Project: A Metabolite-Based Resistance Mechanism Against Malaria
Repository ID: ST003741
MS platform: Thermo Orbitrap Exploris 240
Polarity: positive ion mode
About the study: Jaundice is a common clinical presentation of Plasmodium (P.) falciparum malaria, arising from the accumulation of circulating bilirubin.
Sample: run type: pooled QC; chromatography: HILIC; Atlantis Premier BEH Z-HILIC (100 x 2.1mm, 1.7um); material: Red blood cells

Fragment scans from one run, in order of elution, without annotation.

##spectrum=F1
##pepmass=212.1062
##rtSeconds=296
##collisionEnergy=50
m/z = 58.065 | relInt = 100
m/z = 68.006 | relInt = 30
m/z = 105.045 | relInt = 37
m/z = 148.076 | relInt = 29
m/z = 188.191 | relInt = 32
m/z = 201.132 | relInt = 30
END

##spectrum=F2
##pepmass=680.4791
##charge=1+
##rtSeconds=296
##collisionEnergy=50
m/z = 79.480 | relInt = 79
m/z = 82.672 | relInt = 82
m/z = 94.921 | relInt = 100
m/z = 104.104 | relInt = 73
END

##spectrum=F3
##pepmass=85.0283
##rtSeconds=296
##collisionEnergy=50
m/z = 53.385 | relInt = 16
m/z = 85.028 | relInt = 100
END

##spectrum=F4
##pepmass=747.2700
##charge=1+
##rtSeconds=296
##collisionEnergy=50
m/z = 483.128 | relInt = 13
m/z = 497.141 | relInt = 29
m/z = 498.150 | relInt = 55
m/z = 538.351 | relInt = 7
m/z = 557.162 | relInt = 81
m/z = 616.177 | relInt = 100
m/z = 638.363 | relInt = 6
END

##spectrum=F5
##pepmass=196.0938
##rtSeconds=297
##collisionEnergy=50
m/z = 62.032 | relInt = 81
m/z = 67.795 | relInt = 94
m/z = 75.714 | relInt = 98
m/z = 87.923 | relInt = 90
m/z = 88.744 | relInt = 100
m/z = 167.255 | relInt = 85
END

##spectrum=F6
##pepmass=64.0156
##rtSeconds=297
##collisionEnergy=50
m/z = 42.356 | relInt = 100
m/z = 59.262 | relInt = 91
END

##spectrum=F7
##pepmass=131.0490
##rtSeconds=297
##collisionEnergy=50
m/z = 44.049 | relInt = 15
m/z = 86.096 | relInt = 100
m/z = 88.076 | relInt = 11
m/z = 103.054 | relInt = 85
END

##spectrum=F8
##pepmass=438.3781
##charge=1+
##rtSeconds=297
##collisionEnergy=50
m/z = 57.328 | relInt = 82
m/z = 67.616 | relInt = 87
m/z = 94.415 | relInt = 94
m/z = 158.693 | relInt = 100
m/z = 164.330 | relInt = 85
m/z = 309.770 | relInt = 78
m/z = 389.035 | relInt = 100
END

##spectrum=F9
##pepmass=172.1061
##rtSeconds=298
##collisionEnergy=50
m/z = 99.090 | relInt = 2
m/z = 109.074 | relInt = 10
m/z = 113.069 | relInt = 2
m/z = 126.101 | relInt = 100
m/z = 137.069 | relInt = 2
END

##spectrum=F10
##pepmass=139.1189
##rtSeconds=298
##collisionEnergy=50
m/z = 46.064 | relInt = 5
m/z = 47.053 | relInt = 11
m/z = 92.110 | relInt = 100
m/z = 139.120 | relInt = 6
END

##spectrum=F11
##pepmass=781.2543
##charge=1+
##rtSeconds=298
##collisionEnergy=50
m/z = 482.117 | relInt = 9
m/z = 483.126 | relInt = 13
m/z = 497.143 | relInt = 45
m/z = 498.149 | relInt = 65
m/z = 557.164 | relInt = 86
m/z = 557.264 | relInt = 8
m/z = 616.177 | relInt = 100
END

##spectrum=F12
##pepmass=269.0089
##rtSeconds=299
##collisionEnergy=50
m/z = 50.003 | relInt = 75
m/z = 56.780 | relInt = 68
m/z = 74.536 | relInt = 69
m/z = 80.158 | relInt = 75
m/z = 97.040 | relInt = 67
m/z = 121.229 | relInt = 68
m/z = 225.324 | relInt = 72
m/z = 228.425 | relInt = 100
END

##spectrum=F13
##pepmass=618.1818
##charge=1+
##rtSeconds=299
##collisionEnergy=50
m/z = 96.121 | relInt = 14
m/z = 500.142 | relInt = 25
m/z = 501.140 | relInt = 100
m/z = 560.162 | relInt = 59
END

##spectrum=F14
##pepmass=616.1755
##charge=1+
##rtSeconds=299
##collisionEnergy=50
m/z = 467.097 | relInt = 2
m/z = 468.102 | relInt = 4
m/z = 482.118 | relInt = 7
m/z = 483.126 | relInt = 10
m/z = 484.135 | relInt = 2
m/z = 496.134 | relInt = 4
m/z = 497.142 | relInt = 41
m/z = 498.150 | relInt = 66
m/z = 557.163 | relInt = 64
m/z = 616.176 | relInt = 100
END

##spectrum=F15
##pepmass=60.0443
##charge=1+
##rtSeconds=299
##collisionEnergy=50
m/z = 42.034 | relInt = 1
m/z = 43.018 | relInt = 36
m/z = 60.044 | relInt = 100
END

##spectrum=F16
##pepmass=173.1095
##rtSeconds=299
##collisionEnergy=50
m/z = 90.294 | relInt = 13
m/z = 91.548 | relInt = 14
m/z = 126.101 | relInt = 61
m/z = 127.105 | relInt = 100
m/z = 150.921 | relInt = 12
END

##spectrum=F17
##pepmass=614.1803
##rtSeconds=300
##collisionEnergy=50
m/z = 71.915 | relInt = 7
m/z = 208.135 | relInt = 8
m/z = 409.458 | relInt = 9
m/z = 481.130 | relInt = 10
m/z = 495.149 | relInt = 34
m/z = 496.155 | relInt = 69
m/z = 555.167 | relInt = 80
m/z = 614.181 | relInt = 100
END

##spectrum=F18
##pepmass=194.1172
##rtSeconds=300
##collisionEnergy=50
m/z = 65.086 | relInt = 33
m/z = 124.867 | relInt = 35
m/z = 135.044 | relInt = 100
m/z = 157.811 | relInt = 30
m/z = 194.118 | relInt = 37
END

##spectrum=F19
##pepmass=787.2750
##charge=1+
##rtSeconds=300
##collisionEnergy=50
m/z = 94.075 | relInt = 32
m/z = 238.991 | relInt = 28
m/z = 498.151 | relInt = 50
m/z = 557.166 | relInt = 82
m/z = 576.120 | relInt = 33
m/z = 616.180 | relInt = 100
m/z = 676.084 | relInt = 29
END

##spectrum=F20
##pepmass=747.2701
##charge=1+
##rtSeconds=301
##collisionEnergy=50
m/z = 482.120 | relInt = 4
m/z = 483.126 | relInt = 15
m/z = 497.143 | relInt = 41
m/z = 498.150 | relInt = 62
m/z = 557.164 | relInt = 79
m/z = 581.570 | relInt = 5
m/z = 587.913 | relInt = 5
m/z = 616.175 | relInt = 100
END

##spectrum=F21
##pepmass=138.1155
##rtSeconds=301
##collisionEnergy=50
m/z = 44.908 | relInt = 7
m/z = 47.053 | relInt = 9
m/z = 91.107 | relInt = 100
m/z = 92.110 | relInt = 42
END

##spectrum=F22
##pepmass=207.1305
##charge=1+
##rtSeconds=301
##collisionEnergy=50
m/z = 85.028 | relInt = 66
m/z = 86.032 | relInt = 88
m/z = 87.033 | relInt = 63
m/z = 88.036 | relInt = 100
m/z = 98.885 | relInt = 51
m/z = 111.031 | relInt = 50
END

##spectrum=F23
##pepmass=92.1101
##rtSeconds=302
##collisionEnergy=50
m/z = 42.034 | relInt = 16
m/z = 44.049 | relInt = 15
m/z = 46.064 | relInt = 57
m/z = 47.053 | relInt = 100
m/z = 92.110 | relInt = 71
END

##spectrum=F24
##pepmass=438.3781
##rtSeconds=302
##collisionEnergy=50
m/z = 59.594 | relInt = 69
m/z = 123.704 | relInt = 66
m/z = 133.087 | relInt = 73
m/z = 206.279 | relInt = 100
m/z = 248.451 | relInt = 76
END

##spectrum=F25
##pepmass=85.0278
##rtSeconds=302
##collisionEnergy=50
m/z = 43.677 | relInt = 6
m/z = 57.033 | relInt = 8
m/z = 61.895 | relInt = 7
m/z = 66.382 | relInt = 5
m/z = 85.028 | relInt = 100
END

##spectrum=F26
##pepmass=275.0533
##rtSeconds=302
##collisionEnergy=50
m/z = 94.505 | relInt = 97
m/z = 181.186 | relInt = 88
m/z = 189.093 | relInt = 100
m/z = 238.054 | relInt = 96
END

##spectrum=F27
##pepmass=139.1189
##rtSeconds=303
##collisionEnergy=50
m/z = 46.064 | relInt = 3
m/z = 47.053 | relInt = 12
m/z = 92.110 | relInt = 100
m/z = 139.119 | relInt = 6
END

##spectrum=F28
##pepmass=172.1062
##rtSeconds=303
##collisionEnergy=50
m/z = 58.065 | relInt = 3
m/z = 67.054 | relInt = 4
m/z = 109.074 | relInt = 10
m/z = 113.070 | relInt = 3
m/z = 126.101 | relInt = 100
m/z = 137.070 | relInt = 2
m/z = 172.107 | relInt = 2
END

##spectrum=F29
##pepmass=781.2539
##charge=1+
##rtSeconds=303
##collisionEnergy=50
m/z = 149.163 | relInt = 20
m/z = 351.714 | relInt = 20
m/z = 497.140 | relInt = 24
m/z = 498.151 | relInt = 62
m/z = 557.164 | relInt = 67
m/z = 616.171 | relInt = 100
END

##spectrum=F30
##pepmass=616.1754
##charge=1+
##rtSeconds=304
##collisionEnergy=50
m/z = 467.097 | relInt = 3
m/z = 468.104 | relInt = 5
m/z = 481.112 | relInt = 3
m/z = 482.118 | relInt = 8
m/z = 483.126 | relInt = 15
m/z = 496.134 | relInt = 3
m/z = 497.142 | relInt = 49
m/z = 498.150 | relInt = 80
m/z = 557.163 | relInt = 80
m/z = 616.176 | relInt = 100
END
